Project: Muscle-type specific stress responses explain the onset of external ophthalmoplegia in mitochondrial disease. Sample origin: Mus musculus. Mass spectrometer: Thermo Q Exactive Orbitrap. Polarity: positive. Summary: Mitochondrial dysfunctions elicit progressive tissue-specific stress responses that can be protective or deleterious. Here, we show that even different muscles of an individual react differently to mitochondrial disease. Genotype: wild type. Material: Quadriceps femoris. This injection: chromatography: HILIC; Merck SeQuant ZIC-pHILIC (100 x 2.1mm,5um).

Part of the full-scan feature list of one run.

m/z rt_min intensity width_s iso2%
244.005 6.19 4.3e5 6 -
207.035 6.19 3.3e5 7 -
185.053 6.19 3.0e5 7 -
61.091 6.19 1.7e5 8 -
330.060 6.19 1.6e5 6 -
62.043 6.21 2.3e6 8 -
107.967 6.21 2.1e6 8 -
61.052 6.21 6.4e5 7 -
61.027 6.21 6.0e5 16 -
61.045 6.21 2.8e5 10 -
148.993 6.21 2.8e5 8 -
192.945 6.21 2.5e5 5 -
213.931 6.21 1.5e5 5 -
161.092 6.23 5.9e5 9 -
147.959 6.23 3.2e5 8 -
123.941 6.23 1.9e5 6 -
62.043 6.25 2.5e6 10 -
62.037 6.25 1.7e6 17 -
268.140 6.25 1.0e6 9 -
283.129 6.25 1.4e5 7 -
132.096 6.26 7.4e5 9 -
83.022 6.26 5.0e5 10 -
273.167 6.26 4.1e5 15 -
122.069 6.26 3.8e5 10 -
261.043 6.26 2.2e5 6 -
133.099 6.26 2.0e5 7 -
61.027 6.28 6.5e5 20 -
61.043 6.28 4.9e5 10 -
132.061 6.28 2.5e5 6 -
197.981 6.28 1.3e5 8 -
85.028 6.30 1.2e6 5 -
61.053 6.30 7.7e5 8 -
60.989 6.30 1.8e5 14 -
61.091 6.32 1.9e5 13 -
269.113 6.32 1.9e5 9 -
120.102 6.34 4.4e5 24 -
56.013 6.34 2.1e5 20 -
432.270 6.34 1.9e5 6 -
187.108 6.36 8.1e5 19 -
329.142 6.36 5.8e5 12 -
133.099 6.36 5.7e5 13 -
129.066 6.36 3.4e5 16 -
176.066 6.38 2.5e6 14 -
59.073 6.38 1.4e6 5 -
132.097 6.38 1.3e6 12 -
144.138 6.38 9.0e5 22 -
173.129 6.38 5.6e5 13 -
132.109 6.38 4.4e5 9 -
205.115 6.40 6.8e5 8 -
86.031 6.40 2.5e5 5 -
174.014 6.42 7.1e5 10 -
130.050 6.42 5.7e5 17 -
203.889 6.42 5.6e5 7 -
216.058 6.44 2.0e6 17 -
204.099 6.44 1.2e6 6 -
204.151 6.44 8.4e5 8 -
490.198 6.44 6.1e5 7 -
145.105 6.44 4.4e5 9 -
59.073 6.46 2.5e6 6 -
58.064 6.46 1.3e6 23 -
59.072 6.46 6.1e5 20 -
162.112 6.46 3.2e5 9 -
204.104 6.48 2.6e6 12 -
204.434 6.48 1.6e6 16 -
251.185 6.48 8.3e5 69 -
203.814 6.50 1.2e6 9 -
195.996 6.50 7.2e5 15 -
407.239 6.52 2.7e6 19 -
102.091 6.52 1.5e6 21 -
203.891 6.52 8.1e5 14 -
167.031 6.52 4.2e5 16 -
60.045 6.52 3.3e5 12 -
381.085 6.54 2.2e6 16 -
145.050 6.54 1.6e6 20 -
100.112 6.54 1.5e6 16 -
403.067 6.54 7.4e5 16 -
84.081 6.54 4.4e5 33 -
91.687 6.54 3.9e5 19 -
60.081 6.55 1.5e6 12 -
70.065 6.55 3.9e5 23 -
72.081 6.55 3.0e5 14 -
203.811 6.57 1.2e6 16 -
204.356 6.59 9.3e5 17 -
138.066 6.59 4.8e5 28 -
187.107 6.61 4.9e5 6 -
203.888 6.61 4.8e5 7 -
168.946 6.63 1.1e6 22 -
204.086 6.63 8.9e5 10 -
191.102 6.63 4.9e5 24 -
147.003 6.63 3.9e5 9 -
328.160 6.65 7.3e5 8 -
204.164 6.65 7.1e5 17 -
105.042 6.65 4.7e5 35 -
178.108 6.69 3.3e5 7 -
136.097 6.71 1.7e6 12 -
186.113 6.71 1.0e6 13 -
141.066 6.71 9.4e5 6 -
203.814 6.71 8.3e5 6 -
184.920 6.71 7.7e5 29 -
167.043 6.73 7.4e5 13 -
204.048 6.73 5.3e5 7 -
118.081 6.75 2.0e6 16 -
321.202 6.75 1.1e6 14 -
128.070 6.75 4.0e5 10 -
246.033 6.77 3.5e5 13 -
56.013 6.77 1.7e5 16 -
84.044 6.79 1.4e6 12 -
321.153 6.79 7.2e5 14 -
128.076 6.79 6.0e5 10 -
308.182 6.81 1.2e6 9 -
215.043 6.81 1.0e6 14 -
189.087 6.81 7.8e5 14 -
232.032 6.81 4.3e5 12 -
118.071 6.81 3.5e5 16 -
202.119 6.81 3.2e5 21 -
276.155 6.83 1.0e6 8 -
248.124 6.83 4.4e5 12 -
221.051 6.83 4.3e5 12 -
196.035 6.83 4.1e5 12 -
191.150 6.83 3.7e5 22 -
244.152 6.83 3.3e5 9 -
173.129 6.83 2.8e5 15 -
282.030 6.83 2.7e5 8 -
212.103 6.83 2.6e5 7 -
343.135 6.83 2.6e5 12 -
60.077 6.83 2.3e5 12 -
112.087 6.83 2.3e5 6 -
91.688 6.83 1.6e5 7 -
180.061 6.84 1.0e6 10 -
242.158 6.84 5.5e5 54 -
291.264 6.84 3.4e5 15 -
370.234 6.84 2.9e5 9 -
222.149 6.84 2.8e5 13 -
346.234 6.84 2.0e5 10 -
130.050 6.86 3.3e5 12 -
329.142 6.86 3.1e5 7 -
119.083 6.88 2.6e6 14 -
118.053 6.88 1.6e6 12 -
257.147 6.88 1.5e6 10 -
156.042 6.88 1.4e6 15 -
118.122 6.88 1.1e6 6 -
118.080 6.88 9.0e5 22 -
176.066 6.88 7.8e5 9 -
132.097 6.88 7.5e5 13 -
112.051 6.88 4.3e5 19 -
60.045 6.88 4.0e5 17 -
222.020 6.88 3.8e5 12 -
69.045 6.88 3.4e5 107 -
315.158 6.88 3.1e5 12 -
132.061 6.88 2.2e5 8 -
207.998 6.88 1.8e5 5 -
218.139 6.90 2.3e6 16 -
118.092 6.90 2.1e6 16 -
118.120 6.90 1.6e6 17 -
72.081 6.90 8.8e5 12 -
192.024 6.90 5.3e5 10 -
132.095 6.90 2.9e5 8 -
184.064 6.92 1.6e6 17 -
133.099 6.92 4.5e5 12 -
69.070 6.92 3.1e5 19 -
132.107 6.94 6.2e5 7 -
176.139 6.94 3.5e5 20 -
162.076 6.94 2.5e5 10 -
202.992 6.94 2.3e5 24 -
57.288 6.94 1.8e5 23 -
166.107 6.96 1.4e6 16 -
334.160 6.96 4.8e5 24 -
229.166 6.96 4.6e5 8 -
148.060 6.96 3.8e5 19 -
408.149 6.96 3.7e5 10 -
273.121 6.96 2.7e5 8 -
70.065 6.96 2.7e5 19 -
400.183 6.98 1.5e6 9 -
137.039 6.98 8.4e5 16 -
97.040 6.98 5.5e5 83 -
122.946 6.98 2.9e5 20 -
252.119 6.98 2.5e5 12 -
335.034 6.98 2.2e5 12 -
151.097 6.98 1.8e5 10 -
273.048 7.00 1.7e6 16 -
134.035 7.00 1.4e6 5 -
72.081 7.00 1.4e6 10 -
257.074 7.00 6.2e5 13 -
235.092 7.00 4.0e5 13 -
309.227 7.00 3.1e5 82 -
397.034 7.00 2.4e5 8 -
351.008 7.00 1.9e5 8 -
95.024 7.00 1.9e5 14 -
386.167 7.02 3.9e5 10 -
382.147 7.02 3.8e5 20 -
255.109 7.02 2.5e5 12 -
102.055 7.04 9.9e5 15 -
352.992 7.04 7.7e5 22 -
100.076 7.04 6.7e5 87 -
221.113 7.04 4.8e5 17 -
88.076 7.04 3.9e5 27 -
392.218 7.04 3.7e5 33 -
74.060 7.04 2.8e5 13 -
462.103 7.04 2.7e5 9 -
133.049 7.04 2.6e5 14 -
